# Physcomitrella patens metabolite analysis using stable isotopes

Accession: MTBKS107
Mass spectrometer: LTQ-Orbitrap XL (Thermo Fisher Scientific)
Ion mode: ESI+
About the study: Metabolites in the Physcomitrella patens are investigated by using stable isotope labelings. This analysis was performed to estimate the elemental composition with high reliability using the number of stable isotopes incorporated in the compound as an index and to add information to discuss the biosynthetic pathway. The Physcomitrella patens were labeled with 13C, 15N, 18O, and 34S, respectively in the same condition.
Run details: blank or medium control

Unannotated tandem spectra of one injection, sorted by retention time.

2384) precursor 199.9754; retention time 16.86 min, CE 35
intense [over 50%]:
158.980
moderate [15 to 50%]:
158.157
faint [up to 15%]:
159.997 155.069 183.053 176.872 181.093

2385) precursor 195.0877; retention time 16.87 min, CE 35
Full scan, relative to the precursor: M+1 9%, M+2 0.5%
intense [over 50%]:
139.047 155.025
moderate [15 to 50%]:
138.087
faint [up to 15%]:
178.106 172.877 179.212 134.140 152.117

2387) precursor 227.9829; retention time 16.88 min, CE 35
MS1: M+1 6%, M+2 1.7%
intense [over 50%]:
187.051
faint [up to 15%]:
210.153 211.077 200.014

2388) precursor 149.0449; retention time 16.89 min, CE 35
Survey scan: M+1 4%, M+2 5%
intense [over 50%]:
133.017
faint [up to 15%]:
121.041

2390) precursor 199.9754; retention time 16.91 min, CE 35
intense [over 50%]:
158.973
moderate [15 to 50%]:
158.136
faint [up to 15%]:
160.004 74.095 155.051 183.014 176.888 100.064 181.073

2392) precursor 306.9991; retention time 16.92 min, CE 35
intense [over 50%]:
265.845
faint [up to 15%]:
283.842 283.210 289.081

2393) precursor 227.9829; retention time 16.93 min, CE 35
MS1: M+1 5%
intense [over 50%]:
187.009
faint [up to 15%]:
210.117 211.033

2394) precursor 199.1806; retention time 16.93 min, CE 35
intense [over 50%]:
158.026
moderate [15 to 50%]:
74.086 100.054
faint [up to 15%]:
181.151 126.920 153.133 117.117 163.032 184.023

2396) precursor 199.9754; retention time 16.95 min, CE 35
intense [over 50%]:
158.981
moderate [15 to 50%]:
158.006
faint [up to 15%]:
159.965 176.895 181.060 155.133

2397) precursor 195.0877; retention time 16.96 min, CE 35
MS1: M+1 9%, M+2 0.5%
intense [over 50%]:
139.075 155.070
moderate [15 to 50%]:
138.087
faint [up to 15%]:
178.106 179.163 159.852 173.146 151.090 168.094 89.099

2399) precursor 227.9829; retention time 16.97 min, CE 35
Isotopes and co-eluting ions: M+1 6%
intense [over 50%]:
187.002
faint [up to 15%]:
211.264 199.873

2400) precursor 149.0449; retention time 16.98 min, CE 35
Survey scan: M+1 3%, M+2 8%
intense [over 50%]:
133.042
faint [up to 15%]:
107.085

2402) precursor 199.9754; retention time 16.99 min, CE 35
intense [over 50%]:
159.001
moderate [15 to 50%]:
158.121
faint [up to 15%]:
74.103 160.011 155.151 181.159 176.881 183.018

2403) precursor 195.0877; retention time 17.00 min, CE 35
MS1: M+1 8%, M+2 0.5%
intense [over 50%]:
139.167 155.049
moderate [15 to 50%]:
138.092
faint [up to 15%]:
178.101 172.876 179.034 152.168

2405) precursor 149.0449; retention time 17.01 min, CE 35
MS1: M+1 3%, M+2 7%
intense [over 50%]:
133.002
faint [up to 15%]:
121.149 130.975

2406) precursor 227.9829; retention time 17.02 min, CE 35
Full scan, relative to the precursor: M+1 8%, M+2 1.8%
intense [over 50%]:
187.027
faint [up to 15%]:
210.216 211.102

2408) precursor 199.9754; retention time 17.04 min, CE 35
intense [over 50%]:
158.990
moderate [15 to 50%]:
158.137
faint [up to 15%]:
74.109 159.952 155.079 183.049 100.123 181.150 176.900

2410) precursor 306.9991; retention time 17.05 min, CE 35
intense [over 50%]:
265.894
faint [up to 15%]:
283.698 289.064

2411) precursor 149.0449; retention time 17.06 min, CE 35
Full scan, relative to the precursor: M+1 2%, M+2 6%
intense [over 50%]:
133.050
faint [up to 15%]:
121.159 127.873

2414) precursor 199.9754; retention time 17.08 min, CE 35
intense [over 50%]:
158.996
moderate [15 to 50%]:
158.112
faint [up to 15%]:
159.982 74.108 155.113 183.050 181.096 176.801

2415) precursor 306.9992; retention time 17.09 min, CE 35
intense [over 50%]:
265.953
faint [up to 15%]:
288.966

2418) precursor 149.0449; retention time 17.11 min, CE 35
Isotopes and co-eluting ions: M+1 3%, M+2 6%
intense [over 50%]:
133.050

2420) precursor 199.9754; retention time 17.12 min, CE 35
intense [over 50%]:
158.997
moderate [15 to 50%]:
158.012
faint [up to 15%]:
74.105 159.990 155.095 181.154 183.060 176.893

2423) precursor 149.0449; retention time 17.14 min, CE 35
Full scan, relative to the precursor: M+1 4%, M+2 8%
intense [over 50%]:
132.988
faint [up to 15%]:
121.131

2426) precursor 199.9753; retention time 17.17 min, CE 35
intense [over 50%]:
158.983
moderate [15 to 50%]:
158.140
faint [up to 15%]:
159.967 155.124 100.122 181.042 183.043 176.890

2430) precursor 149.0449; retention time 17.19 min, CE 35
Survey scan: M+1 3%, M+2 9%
intense [over 50%]:
133.045
faint [up to 15%]:
121.110 106.975

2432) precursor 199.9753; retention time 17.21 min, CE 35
intense [over 50%]:
158.999
moderate [15 to 50%]:
158.077
faint [up to 15%]:
159.948 155.155 183.045 181.120 176.862

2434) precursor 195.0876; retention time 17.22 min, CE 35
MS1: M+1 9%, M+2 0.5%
intense [over 50%]:
139.100 155.032
moderate [15 to 50%]:
138.110
faint [up to 15%]:
178.019 179.107 152.090 172.892 134.029 89.084 151.148

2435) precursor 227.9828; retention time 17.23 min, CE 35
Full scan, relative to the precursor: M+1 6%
intense [over 50%]:
186.941
faint [up to 15%]:
211.200 210.088

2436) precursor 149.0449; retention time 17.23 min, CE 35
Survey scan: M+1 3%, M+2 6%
intense [over 50%]:
133.007
